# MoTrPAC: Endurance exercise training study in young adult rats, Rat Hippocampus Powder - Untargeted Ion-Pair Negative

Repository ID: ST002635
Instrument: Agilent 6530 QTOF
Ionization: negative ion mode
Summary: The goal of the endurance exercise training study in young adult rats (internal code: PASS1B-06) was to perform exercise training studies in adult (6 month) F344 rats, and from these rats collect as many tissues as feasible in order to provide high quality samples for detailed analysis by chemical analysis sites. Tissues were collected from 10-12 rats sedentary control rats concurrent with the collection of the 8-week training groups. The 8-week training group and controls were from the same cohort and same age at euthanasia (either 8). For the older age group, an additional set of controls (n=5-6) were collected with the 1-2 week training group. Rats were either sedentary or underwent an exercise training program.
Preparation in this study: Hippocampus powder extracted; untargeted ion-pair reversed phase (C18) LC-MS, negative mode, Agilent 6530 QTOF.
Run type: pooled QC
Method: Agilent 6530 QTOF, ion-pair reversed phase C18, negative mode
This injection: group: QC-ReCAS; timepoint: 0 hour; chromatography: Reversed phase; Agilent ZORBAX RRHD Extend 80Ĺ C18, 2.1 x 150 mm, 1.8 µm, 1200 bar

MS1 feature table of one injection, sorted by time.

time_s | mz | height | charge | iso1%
78 | 1043.216 | 1.6e3 | - | -
78 | 1019.305 | 1.5e3 | - | -
78 | 668.175 | 1.5e3 | - | -
78 | 374.037 | 1.4e3 | - | -
78 | 1036.152 | 1.3e3 | - | -
78 | 786.119 | 1.3e3 | - | -
78 | 1137.246 | 1.2e3 | - | -
78 | 1144.324 | 1.2e3 | - | -
78 | 845.172 | 1.1e3 | - | -
78 | 1168.240 | 7.5e2 | - | -
79 | 893.275 | 1.7e3 | - | -
79 | 917.188 | 1.6e3 | - | -
79 | 511.162 | 1.5e3 | - | -
79 | 643.247 | 1.5e3 | - | -
79 | 543.164 | 1.4e3 | - | -
79 | 1011.216 | 1.3e3 | - | -
79 | 466.124 | 1.2e3 | - | -
79 | 761.191 | 1.1e3 | - | -
79 | 242.961 | 1.1e3 | - | -
79 | 769.276 | 1.1e3 | - | -
79 | 799.243 | 1.1e3 | - | -
79 | 784.190 | 1.1e3 | - | -
79 | 536.089 | 1.1e3 | - | -
79 | 346.093 | 1.0e3 | - | -
79 | 720.161 | 1.0e3 | - | -
79 | 491.118 | 8.9e2 | - | -
79 | 909.203 | 8.6e2 | - | -
79 | 924.257 | 8.4e2 | - | -
79 | 276.985 | 6.4e2 | - | -
80 | 387.166 | 2.2e3 | - | -
80 | 432.129 | 1.7e3 | - | -
80 | 380.091 | 1.1e3 | - | -
80 | 527.089 | 8.5e2 | - | -
80 | 652.104 | 7.5e2 | - | -
80 | 99.926 | 5.6e2 | - | -
80 | 1050.277 | 5.6e2 | - | -
81 | 628.176 | 1.5e3 | - | -
81 | 790.233 | 1.1e3 | - | -
81 | 277.060 | 9.4e2 | - | -
81 | 783.169 | 5.6e2 | - | -
82 | 1051.949 | 9.5e2 | 1 | 69
86 | 139.985 | 9.4e2 | - | -
86 | 758.171 | 6.8e2 | - | -
87 | 605.116 | 1.3e3 | - | -
87 | 303.014 | 1.0e3 | - | -
87 | 611.144 | 9.6e2 | - | -
88 | 1189.120 | 5.5e2 | - | -
89 | 995.146 | 8.1e2 | - | -
89 | 647.163 | 7.4e2 | - | -
89 | 1094.106 | 6.8e2 | - | -
89 | 1152.130 | 5.5e2 | - | -
90 | 788.180 | 7.9e2 | - | -
90 | 1007.108 | 5.7e2 | - | -
91 | 116.072 | 1.3e3 | - | -
91 | 243.062 | 9.8e2 | - | -
91 | 669.144 | 8.7e2 | - | -
91 | 1136.152 | 7.0e2 | - | -
91 | 1007.017 | 6.7e2 | - | -
91 | 1092.198 | 6.3e2 | - | -
91 | 852.207 | 6.0e2 | - | -
92 | 953.102 | 9.6e2 | - | -
92 | 623.001 | 9.3e2 | - | -
92 | 975.082 | 8.9e2 | - | -
92 | 114.935 | 8.8e2 | - | -
92 | 832.144 | 8.1e2 | - | -
92 | 1154.045 | 7.7e2 | - | -
92 | 1011.109 | 7.6e2 | - | -
92 | 1144.017 | 6.3e2 | - | -
93 | 1114.184 | 8.8e2 | - | -
93 | 828.050 | 8.4e2 | - | -
93 | 973.160 | 7.5e2 | - | -
93 | 1116.093 | 7.3e2 | - | -
93 | 59.015 | 7.0e2 | - | -
93 | 770.038 | 7.0e2 | - | -
93 | 867.085 | 6.2e2 | - | -
93 | 826.131 | 6.0e2 | - | -
93 | 791.099 | 6.0e2 | - | -
93 | 1196.089 | 5.8e2 | - | -
93 | 1188.985 | 5.5e2 | - | -
94 | 649.080 | 1.6e3 | - | -
94 | 140.012 | 1.6e3 | - | -
94 | 768.117 | 1.4e3 | - | -
94 | 486.079 | 1.1e3 | - | -
94 | 931.118 | 1.1e3 | - | -
94 | 991.044 | 1.0e3 | - | -
94 | 784.088 | 1.0e3 | - | -
94 | 1148.030 | 9.6e2 | - | -
94 | 810.164 | 8.8e2 | - | -
94 | 665.048 | 8.6e2 | - | -
94 | 1068.033 | 8.4e2 | - | -
94 | 812.078 | 8.4e2 | - | -
94 | 1127.977 | 8.0e2 | - | -
94 | 1150.038 | 7.6e2 | - | -
94 | 61.989 | 6.8e2 | - | -
94 | 989.130 | 6.8e2 | - | -
94 | 1170.011 | 6.4e2 | - | -
94 | 824.033 | 6.2e2 | - | -
94 | 970.983 | 6.1e2 | - | -
95 | 627.097 | 1.7e3 | - | -
95 | 444.032 | 1.3e3 | - | -
95 | 1110.085 | 9.6e2 | - | -
95 | 806.066 | 8.9e2 | - | -
95 | 1094.121 | 8.7e2 | - | -
95 | 1088.103 | 8.2e2 | - | -
95 | 951.180 | 7.9e2 | - | -
95 | 1072.134 | 7.7e2 | - | -
95 | 1166.010 | 7.1e2 | - | -
95 | 1052.067 | 6.3e2 | - | -
96 | 909.133 | 1.3e3 | - | -
96 | 1050.152 | 1.2e3 | - | -
96 | 748.050 | 9.7e2 | - | -
96 | 1132.061 | 7.9e2 | - | -
96 | 1030.084 | 6.8e2 | - | -
96 | 601.024 | 6.6e2 | - | -
96 | 1046.059 | 6.2e2 | - | -
96 | 1008.100 | 5.9e2 | - | -
96 | 846.026 | 5.8e2 | - | -
96 | 987.035 | 5.6e2 | - | -
97 | 281.031 | 1.7e3 | - | -
97 | 790.098 | 1.2e3 | - | -
97 | 303.012 | 1.2e3 | - | -
97 | 947.083 | 1.1e3 | 1 | 45
97 | 969.067 | 1.1e3 | - | -
97 | 949.000 | 8.8e2 | - | -
97 | 78.960 | 8.7e2 | - | -
97 | 1133.987 | 8.2e2 | - | -
97 | 905.035 | 7.9e2 | - | -
97 | 927.018 | 7.9e2 | - | -
97 | 1008.928 | 6.7e2 | - | -
97 | 887.151 | 6.7e2 | - | -
97 | 942.985 | 6.4e2 | - | -
98 | 643.065 | 8.2e2 | - | -
98 | 764.017 | 7.5e2 | - | -
98 | 563.987 | 6.0e2 | - | -
99 | 607.033 | 1.0e3 | - | -
99 | 982.013 | 8.1e2 | - | -
99 | 400.982 | 8.1e2 | - | -
99 | 770.028 | 8.0e2 | - | -
99 | 1145.937 | 6.0e2 | - | -
99 | 1026.902 | 5.7e2 | - | -
100 | 992.962 | 6.7e2 | - | -
101 | 499.953 | 5.7e2 | - | -
102 | 194.906 | 8.9e2 | - | -
102 | 577.948 | 6.9e2 | - | -
104 | 1035.938 | 2.0e3 | 1 | 33
104 | 1061.008 | 1.2e3 | - | -
104 | 1045.004 | 1.1e3 | - | -
104 | 1122.956 | 1.1e3 | - | -
104 | 659.951 | 7.4e2 | - | -
105 | 401.985 | 6.8e2 | - | -
105 | 539.000 | 5.5e2 | - | -
106 | 117.929 | 1.0e3 | - | -
106 | 148.043 | 9.2e2 | - | -
106 | 481.995 | 8.0e2 | - | -
106 | 483.989 | 5.8e2 | - | -
106 | 572.007 | 5.7e2 | - | -
107 | 665.971 | 7.6e2 | - | -
108 | 230.048 | 9.6e2 | - | -
108 | 588.011 | 8.8e2 | - | -
108 | 488.011 | 8.1e2 | - | -
108 | 721.986 | 7.0e2 | - | -
109 | 594.031 | 1.2e3 | - | -
109 | 565.991 | 8.4e2 | - | -
109 | 388.037 | 7.3e2 | - | -
109 | 546.024 | 7.0e2 | - | -
110 | 570.015 | 1.4e3 | - | -
110 | 727.998 | 9.5e2 | - | -
110 | 563.996 | 9.1e2 | - | -
110 | 464.023 | 6.8e2 | - | -
110 | 735.936 | 6.7e2 | - | -
111 | 645.997 | 1.0e3 | - | -
111 | 470.040 | 1.0e3 | - | -
111 | 158.939 | 8.1e2 | - | -
111 | 805.979 | 6.5e2 | - | -
111 | 601.963 | 5.8e2 | - | -
112 | 727.986 | 7.0e2 | - | -
113 | 141.017 | 1.3e3 | - | -
113 | 729.980 | 5.7e2 | - | -
114 | 740.935 | 8.2e2 | - | -
114 | 726.982 | 8.0e2 | - | -
114 | 516.957 | 7.6e2 | - | -
114 | 659.946 | 7.0e2 | - | -
114 | 634.891 | 6.1e2 | - | -
114 | 670.012 | 6.0e2 | - | -
115 | 696.984 | 1.0e3 | - | -
115 | 504.997 | 8.7e2 | - | -
115 | 720.906 | 5.6e2 | - | -
116 | 1079.931 | 6.0e2 | - | -
117 | 674.945 | 8.3e2 | - | -
117 | 1052.939 | 6.7e2 | - | -
117 | 820.952 | 6.3e2 | - | -
118 | 498.982 | 1.2e3 | - | -
118 | 158.938 | 1.1e3 | - | -
118 | 650.932 | 9.5e2 | - | -
118 | 838.950 | 7.7e2 | - | -
118 | 700.922 | 7.7e2 | - | -
118 | 797.965 | 7.3e2 | - | -
118 | 763.962 | 7.0e2 | - | -
118 | 628.021 | 5.5e2 | - | -
119 | 720.976 | 1.5e3 | - | -
